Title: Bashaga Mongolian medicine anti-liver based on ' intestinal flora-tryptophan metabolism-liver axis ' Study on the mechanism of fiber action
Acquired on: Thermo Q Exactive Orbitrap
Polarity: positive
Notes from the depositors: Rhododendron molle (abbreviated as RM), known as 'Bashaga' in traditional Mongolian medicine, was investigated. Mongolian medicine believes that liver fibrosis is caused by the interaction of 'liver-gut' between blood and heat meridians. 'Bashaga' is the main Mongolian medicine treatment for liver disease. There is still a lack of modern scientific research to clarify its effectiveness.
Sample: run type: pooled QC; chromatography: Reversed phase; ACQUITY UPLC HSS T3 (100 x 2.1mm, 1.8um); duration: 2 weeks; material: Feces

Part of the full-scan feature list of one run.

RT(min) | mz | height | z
8.06 | 133.1014 | 5.0e5 | -
8.06 | 163.1483 | 4.8e5 | -
8.06 | 151.1119 | 4.6e5 | -
8.06 | 167.1433 | 4.5e5 | -
8.06 | 135.1170 | 4.5e5 | -
8.06 | 225.1851 | 4.3e5 | -
8.06 | 210.1328 | 4.1e5 | -
8.06 | 199.1695 | 4.1e5 | -
8.06 | 183.1382 | 4.0e5 | -
8.06 | 221.2265 | 3.9e5 | -
8.06 | 378.2317 | 3.8e5 | -
8.06 | 181.1589 | 3.7e5 | -
8.06 | 466.3310 | 3.6e5 | -
8.06 | 111.1173 | 3.6e5 | -
8.06 | 153.1276 | 3.4e5 | -
8.06 | 341.2839 | 3.4e5 | -
8.06 | 389.2486 | 3.3e5 | -
8.06 | 171.1382 | 3.2e5 | -
8.06 | 272.2583 | 3.2e5 | -
8.06 | 169.1225 | 2.8e5 | -
8.06 | 179.1797 | 2.7e5 | -
8.06 | 125.1328 | 2.7e5 | -
8.06 | 121.1015 | 2.6e5 | -
8.06 | 506.3246 | 2.2e5 | -
8.06 | 155.1068 | 2.1e5 | -
8.06 | 515.3713 | 2.0e5 | -
8.06 | 231.2111 | 1.9e5 | -
8.06 | 137.0962 | 1.9e5 | -
8.06 | 392.1733 | 1.9e5 | -
8.06 | 143.1068 | 1.8e5 | -
8.06 | 412.2329 | 1.6e5 | -
8.06 | 139.1119 | 1.6e5 | -
8.06 | 239.2006 | 1.5e5 | -
8.06 | 461.3263 | 1.4e5 | -
8.06 | 137.1326 | 1.4e5 | -
8.09 | 195.1383 | 1.4e5 | -
8.13 | 423.3621 | 1.8e6 | 1
8.13 | 322.2741 | 1.0e6 | -
8.13 | 285.2424 | 1.7e5 | -
8.16 | 351.2507 | 1.9e6 | -
8.16 | 542.3902 | 1.0e6 | -
8.16 | 481.2928 | 5.9e5 | -
8.16 | 520.2648 | 2.3e5 | -
8.16 | 453.3571 | 2.2e5 | -
8.16 | 614.4112 | 1.6e5 | -
8.20 | 484.3424 | 1.7e6 | -
8.20 | 409.3316 | 1.4e6 | -
8.20 | 510.3557 | 1.3e6 | -
8.20 | 717.3959 | 6.8e5 | 1
8.20 | 112.5200 | 5.9e5 | -
8.20 | 501.3557 | 5.6e5 | 1
8.20 | 391.3360 | 5.0e5 | -
8.20 | 475.3266 | 4.4e5 | -
8.20 | 225.0909 | 4.4e5 | -
8.20 | 130.5335 | 3.3e5 | -
8.20 | 309.2424 | 3.2e5 | -
8.20 | 209.0961 | 2.8e5 | -
8.20 | 203.1066 | 2.6e5 | -
8.20 | 739.3774 | 2.6e5 | -
8.20 | 163.0756 | 2.0e5 | -
8.20 | 215.1795 | 1.9e5 | -
8.20 | 461.3624 | 1.9e5 | -
8.20 | 161.0963 | 1.8e5 | -
8.24 | 498.3639 | 1.5e6 | -
8.24 | 453.3188 | 1.4e6 | -
8.24 | 306.2792 | 1.2e6 | 1
8.24 | 357.2789 | 9.9e5 | 1
8.24 | 478.2931 | 8.5e5 | 1
8.24 | 548.3712 | 8.3e5 | 1
8.24 | 371.2941 | 3.7e5 | -
8.24 | 316.1834 | 3.4e5 | -
8.24 | 148.1334 | 2.6e5 | -
8.24 | 203.9713 | 2.4e5 | -
8.24 | 485.3266 | 2.3e5 | -
8.24 | 130.1642 | 2.1e5 | -
8.24 | 245.1901 | 1.9e5 | -
8.24 | 601.3332 | 1.8e5 | -
8.24 | 377.3415 | 1.8e5 | -
8.24 | 324.2018 | 1.8e5 | -
8.24 | 142.9913 | 1.6e5 | -
8.27 | 146.0602 | 1.4e6 | -
8.27 | 497.3240 | 1.3e6 | 1
8.27 | 192.0657 | 9.8e5 | -
8.27 | 508.3766 | 6.3e5 | 1
8.27 | 444.3557 | 6.2e5 | -
8.27 | 548.3374 | 5.7e5 | -
8.27 | 209.1901 | 4.6e5 | -
8.27 | 588.3306 | 4.1e5 | -
8.27 | 407.3308 | 3.7e5 | -
8.27 | 566.3480 | 3.6e5 | -
8.27 | 463.3420 | 2.9e5 | -
8.27 | 440.3244 | 2.5e5 | -
8.27 | 174.0552 | 2.4e5 | -
8.27 | 507.3684 | 1.9e5 | -
8.27 | 235.2055 | 1.7e5 | -
8.31 | 421.3466 | 8.3e5 | 1
8.35 | 454.3379 | 8.2e5 | -
8.35 | 201.2364 | 1.9e5 | -
8.38 | 383.2947 | 1.6e6 | 1
8.38 | 109.5221 | 1.4e6 | -
8.38 | 774.4844 | 1.2e6 | 1
8.38 | 177.1640 | 9.2e5 | -
8.38 | 374.2251 | 8.8e5 | 2
8.38 | 387.2896 | 8.3e5 | -
8.38 | 369.2792 | 7.2e5 | -
8.38 | 401.3054 | 6.9e5 | -
8.38 | 399.2720 | 6.7e5 | -
8.38 | 747.4426 | 5.9e5 | 1
8.38 | 359.2793 | 4.8e5 | -
8.38 | 349.2353 | 4.6e5 | -
8.38 | 631.3591 | 4.5e5 | -
8.38 | 471.3472 | 3.5e5 | -
8.38 | 760.5054 | 3.3e5 | -
8.38 | 579.2933 | 3.1e5 | -
8.38 | 485.3086 | 3.0e5 | -
8.38 | 779.4400 | 1.8e5 | -
8.38 | 391.2846 | 1.6e5 | -
8.38 | 412.2544 | 1.6e5 | -
8.38 | 291.1956 | 1.5e5 | -
8.38 | 489.3577 | 1.4e5 | -
8.38 | 644.4942 | 1.4e5 | -
8.42 | 214.2168 | 2.4e6 | -
8.42 | 423.3260 | 2.3e6 | -
8.42 | 410.3116 | 1.8e6 | -
8.42 | 351.2896 | 1.6e6 | -
8.42 | 388.3941 | 1.1e6 | -
8.42 | 395.2772 | 8.0e5 | -
8.42 | 355.2845 | 7.7e5 | -
8.42 | 261.2216 | 7.0e5 | -
8.42 | 319.2247 | 6.3e5 | -
8.42 | 353.1622 | 5.8e5 | -
8.42 | 689.4006 | 4.5e5 | -
8.42 | 415.2671 | 3.8e5 | -
8.42 | 844.4897 | 2.9e5 | -
8.42 | 397.3100 | 2.9e5 | -
8.42 | 418.2695 | 2.2e5 | -
8.42 | 157.9887 | 1.6e5 | -
8.42 | 243.0026 | 1.5e5 | -
8.42 | 587.3834 | 1.5e5 | -
8.46 | 409.3316 | 2.2e6 | 1
8.46 | 452.3137 | 1.2e6 | -
8.46 | 361.2739 | 8.2e5 | -
8.46 | 398.2423 | 5.2e5 | -
8.46 | 391.3210 | 5.1e5 | -
8.46 | 132.0354 | 4.8e5 | -
8.46 | 359.2582 | 4.7e5 | -
8.46 | 130.1644 | 2.7e5 | -
8.46 | 345.7061 | 2.5e5 | -
8.46 | 377.2637 | 2.2e5 | -
8.46 | 375.2519 | 2.2e5 | -
8.49 | 515.3195 | 2.0e6 | 1
8.49 | 296.2586 | 1.7e6 | -
8.49 | 366.2853 | 1.5e6 | -
8.49 | 313.2738 | 1.2e6 | 1
8.49 | 331.2845 | 7.8e5 | -
8.49 | 775.4379 | 6.1e5 | 1
8.49 | 371.2407 | 5.2e5 | -
8.49 | 351.2528 | 4.3e5 | -
8.49 | 457.3681 | 4.3e5 | 1
8.49 | 499.3398 | 3.9e5 | -
8.49 | 295.6456 | 3.8e5 | -
8.49 | 298.2743 | 2.2e5 | -
8.49 | 239.2369 | 1.9e5 | -
8.49 | 151.0756 | 1.8e5 | -
8.53 | 363.2896 | 1.1e6 | -
8.53 | 267.1957 | 4.6e5 | -
8.53 | 400.2612 | 4.4e5 | -
8.53 | 445.3680 | 3.6e5 | -
8.53 | 191.1067 | 3.0e5 | -
8.53 | 305.2476 | 2.9e5 | -
8.56 | 345.2041 | 7.0e5 | -
8.56 | 501.3415 | 5.7e5 | -
8.56 | 205.1226 | 4.7e5 | -
8.56 | 339.2895 | 3.8e5 | -
8.56 | 413.3416 | 3.4e5 | -
8.56 | 500.3435 | 2.4e5 | -
8.60 | 190.0501 | 2.3e6 | 1
8.60 | 338.2690 | 1.3e6 | 1
8.60 | 112.5201 | 7.8e5 | -
8.60 | 121.0288 | 6.7e5 | -
8.60 | 212.1435 | 4.9e5 | -
8.60 | 191.1433 | 2.4e5 | -
8.60 | 100.0119 | 1.8e5 | -
8.64 | 409.3467 | 1.9e6 | -
8.64 | 344.2797 | 1.8e6 | -
8.64 | 326.1967 | 1.7e6 | -
8.64 | 353.1622 | 1.0e6 | -
8.64 | 411.3628 | 7.2e5 | 1
8.64 | 432.3145 | 6.8e5 | -
8.64 | 392.1883 | 6.3e5 | -
8.64 | 205.1953 | 6.3e5 | -
8.64 | 394.1889 | 5.8e5 | -
8.64 | 732.5099 | 5.6e5 | -
8.64 | 355.1581 | 4.5e5 | -
8.64 | 251.2371 | 3.3e5 | -
8.64 | 797.4189 | 2.9e5 | -
8.64 | 200.2500 | 2.9e5 | -
8.64 | 130.1541 | 2.8e5 | -
8.64 | 484.2749 | 2.7e5 | -
8.64 | 326.2692 | 2.1e5 | -
8.64 | 251.2006 | 2.0e5 | -
8.64 | 401.3419 | 1.9e5 | -
8.64 | 492.3771 | 1.7e5 | -
8.64 | 267.2684 | 1.7e5 | -
8.64 | 418.7710 | 1.7e5 | -
8.64 | 229.2721 | 1.7e5 | -
8.64 | 109.5158 | 1.7e5 | -
8.64 | 179.9857 | 1.6e5 | -
8.64 | 158.1906 | 1.6e5 | -
8.64 | 711.3822 | 1.5e5 | -
8.67 | 341.2841 | 2.3e6 | 1
8.67 | 199.1695 | 6.7e5 | -
8.67 | 487.3761 | 4.9e5 | -
8.67 | 249.1851 | 4.8e5 | -
8.67 | 185.1539 | 4.6e5 | -
8.67 | 263.2007 | 3.6e5 | -
8.67 | 223.1696 | 3.5e5 | -
8.67 | 205.1589 | 3.2e5 | -
8.67 | 195.1384 | 3.2e5 | -
8.67 | 187.1485 | 2.6e5 | -
8.67 | 261.1853 | 2.5e5 | -
8.67 | 354.9320 | 2.2e5 | -
8.67 | 181.1225 | 1.9e5 | -
8.67 | 447.2906 | 1.6e5 | -
8.67 | 228.0076 | 1.5e5 | -
8.71 | 285.2426 | 1.8e6 | -
8.71 | 441.3370 | 1.7e6 | -
8.71 | 688.4842 | 6.2e5 | -
8.71 | 397.3104 | 5.0e5 | -
8.71 | 395.3674 | 3.2e5 | -
8.71 | 495.3448 | 2.8e5 | -
8.71 | 473.3626 | 2.5e5 | -
8.71 | 149.0963 | 2.4e5 | -
8.71 | 228.2324 | 2.3e5 | -
8.71 | 690.4035 | 2.3e5 | -
8.71 | 513.3564 | 2.2e5 | -
8.71 | 163.9909 | 2.0e5 | -
8.71 | 160.9838 | 1.9e5 | -
8.71 | 514.3221 | 1.6e5 | -
8.71 | 303.2322 | 1.5e5 | -
8.74 | 392.3163 | 1.4e6 | -
8.74 | 644.4574 | 1.3e6 | -
8.74 | 493.3141 | 1.2e6 | -
8.74 | 483.3449 | 1.2e6 | -
8.74 | 424.3319 | 1.1e6 | -
8.74 | 524.3713 | 7.9e5 | -
8.74 | 165.0913 | 5.2e5 | -
8.74 | 453.2982 | 4.6e5 | -
8.74 | 383.3674 | 4.3e5 | 1
8.74 | 329.2688 | 4.2e5 | -
8.74 | 413.3053 | 4.1e5 | -
8.74 | 132.1659 | 1.5e5 | -
8.74 | 188.9788 | 1.4e5 | -
8.78 | 377.2692 | 7.0e5 | -
8.82 | 261.2214 | 2.4e6 | -
8.82 | 443.3158 | 1.3e6 | 1
8.82 | 399.3259 | 1.1e6 | 1
8.82 | 357.2999 | 7.7e5 | -
8.82 | 243.2109 | 7.0e5 | -
8.82 | 504.3064 | 5.2e5 | -
8.82 | 450.3579 | 4.0e5 | -
8.82 | 447.3469 | 1.5e5 | -
8.85 | 541.3349 | 2.4e6 | 1
8.85 | 163.1483 | 2.4e6 | -
8.85 | 199.1695 | 2.2e6 | -
8.85 | 213.1850 | 2.2e6 | -
8.85 | 185.1538 | 2.1e6 | -
8.85 | 181.1588 | 2.0e6 | -
8.85 | 227.2006 | 2.0e6 | -
8.85 | 195.1746 | 1.9e6 | -
8.85 | 167.1432 | 1.8e6 | -
8.85 | 209.1901 | 1.7e6 | -
8.85 | 396.2045 | 1.6e6 | 1
8.85 | 153.1275 | 1.6e6 | -
8.85 | 600.4320 | 1.6e6 | -
8.85 | 135.1170 | 1.5e6 | -
8.85 | 171.1381 | 1.5e6 | -
8.85 | 157.1225 | 1.4e6 | -
8.85 | 139.1119 | 1.2e6 | -
8.85 | 427.3215 | 1.2e6 | -
8.85 | 441.2614 | 1.1e6 | 1
8.85 | 143.1068 | 1.0e6 | -
8.85 | 455.3133 | 1.0e6 | -
8.85 | 345.2376 | 1.0e6 | -
8.85 | 241.2163 | 8.7e5 | -
8.85 | 517.2908 | 8.5e5 | 1
8.85 | 595.4212 | 8.4e5 | -
8.85 | 205.1952 | 7.4e5 | -
8.85 | 125.0964 | 7.1e5 | -
8.85 | 405.3516 | 6.9e5 | -
8.85 | 498.1452 | 6.8e5 | -
8.85 | 129.0912 | 6.8e5 | -
8.85 | 457.3678 | 5.8e5 | -
8.85 | 339.2894 | 5.5e5 | -
8.85 | 286.2740 | 5.2e5 | -
8.85 | 467.2410 | 5.2e5 | -
8.85 | 832.5249 | 4.8e5 | -
8.85 | 639.4841 | 4.5e5 | -
8.85 | 137.1326 | 3.4e5 | -
8.85 | 327.2513 | 2.9e5 | -
8.85 | 425.3050 | 2.4e5 | -
8.85 | 445.3308 | 2.4e5 | -
8.85 | 325.2375 | 2.3e5 | -
8.85 | 446.2642 | 2.3e5 | -
8.85 | 349.2352 | 2.2e5 | -
8.85 | 827.4657 | 1.8e5 | -
8.89 | 443.3523 | 2.3e6 | 1
8.89 | 191.1795 | 2.1e6 | -
8.89 | 189.1640 | 1.9e6 | -
8.89 | 149.1327 | 1.8e6 | -
8.89 | 203.1432 | 1.7e6 | -
8.89 | 203.1797 | 1.5e6 | -
8.89 | 118.0655 | 1.4e6 | -
8.89 | 110.5222 | 1.2e6 | -
8.89 | 437.2455 | 1.1e6 | -
8.89 | 175.1483 | 1.1e6 | -
8.89 | 437.2218 | 1.1e6 | -
8.89 | 121.1015 | 1.0e6 | -
8.89 | 481.2928 | 1.0e6 | -
8.89 | 378.2091 | 9.7e5 | -
8.89 | 231.1745 | 9.4e5 | -
8.89 | 223.2057 | 8.3e5 | -
8.89 | 133.1014 | 7.6e5 | -
8.89 | 193.1589 | 6.8e5 | -
8.89 | 395.2228 | 6.2e5 | -
8.89 | 291.2319 | 6.1e5 | -
8.89 | 207.1746 | 6.1e5 | -
8.89 | 147.1170 | 6.1e5 | -
8.89 | 205.1590 | 6.1e5 | -
8.89 | 109.1017 | 5.9e5 | -
8.89 | 411.3261 | 5.2e5 | -
8.89 | 498.3222 | 5.0e5 | -
8.89 | 159.1171 | 4.8e5 | -
8.89 | 515.3716 | 4.7e5 | -
8.89 | 145.1013 | 4.5e5 | -
8.89 | 173.1327 | 4.5e5 | -
8.89 | 119.0859 | 4.0e5 | -
8.89 | 217.1589 | 3.7e5 | -
8.89 | 381.3152 | 3.5e5 | -
8.89 | 247.2060 | 2.9e5 | -
8.89 | 191.1433 | 2.9e5 | -
8.89 | 107.0860 | 2.8e5 | -
8.89 | 130.1539 | 2.8e5 | -
8.89 | 465.1653 | 2.6e5 | -
8.89 | 285.2216 | 2.4e5 | -
8.89 | 365.3203 | 2.1e5 | -
8.89 | 174.1491 | 2.1e5 | -
8.89 | 215.9835 | 2.0e5 | -
8.92 | 245.1901 | 1.8e6 | -
8.92 | 349.2739 | 1.7e6 | -
8.92 | 531.3663 | 1.5e6 | -
8.92 | 551.3956 | 1.4e6 | 2
8.92 | 457.2926 | 1.3e6 | -
8.92 | 357.2789 | 1.3e6 | 1
8.92 | 403.2462 | 1.2e6 | 2
8.92 | 219.1745 | 1.2e6 | -
8.92 | 497.3609 | 1.1e6 | -
8.92 | 647.4495 | 1.0e6 | -
8.92 | 629.4750 | 1.0e6 | -
8.92 | 259.2058 | 9.3e5 | -
8.92 | 573.4087 | 9.1e5 | 2
8.92 | 217.1953 | 8.1e5 | -
8.92 | 465.2980 | 7.8e5 | -
8.92 | 498.3638 | 7.1e5 | -
8.92 | 501.3563 | 6.6e5 | -
8.92 | 201.1638 | 6.3e5 | -
8.92 | 457.3297 | 6.2e5 | -
8.92 | 233.1901 | 6.0e5 | -
8.92 | 503.3346 | 6.0e5 | -
8.92 | 833.4795 | 5.9e5 | 1
8.92 | 215.1796 | 5.9e5 | -
8.92 | 645.4329 | 5.8e5 | -
8.92 | 649.4655 | 5.6e5 | -
8.92 | 629.4386 | 5.0e5 | -
8.92 | 631.4529 | 4.6e5 | -
8.92 | 499.3763 | 4.0e5 | -
8.92 | 187.1484 | 3.8e5 | -
8.92 | 229.1952 | 3.2e5 | -
8.92 | 345.2804 | 3.2e5 | -
8.92 | 505.3513 | 2.8e5 | -
8.92 | 769.4240 | 2.2e5 | -
8.92 | 417.2437 | 2.1e5 | -
8.92 | 445.2773 | 1.6e5 | -
8.96 | 385.3102 | 8.9e5 | -
8.96 | 579.3504 | 3.2e5 | -
8.99 | 512.3797 | 1.8e6 | 1
8.99 | 529.3824 | 1.4e6 | 2
8.99 | 347.2945 | 1.3e6 | 1
8.99 | 405.2996 | 7.7e5 | -
8.99 | 531.8604 | 4.2e5 | -
8.99 | 437.3037 | 2.3e5 | -
8.99 | 108.0233 | 1.5e5 | -
8.99 | 157.9886 | 1.4e5 | -
9.03 | 607.4545 | 2.5e6 | -
9.03 | 593.3322 | 2.3e6 | 1
9.03 | 585.4728 | 1.1e6 | -
9.03 | 509.8470 | 8.9e5 | 2
9.03 | 375.2894 | 5.7e5 | -
9.03 | 529.3350 | 4.8e5 | -
9.03 | 717.3957 | 4.0e5 | -
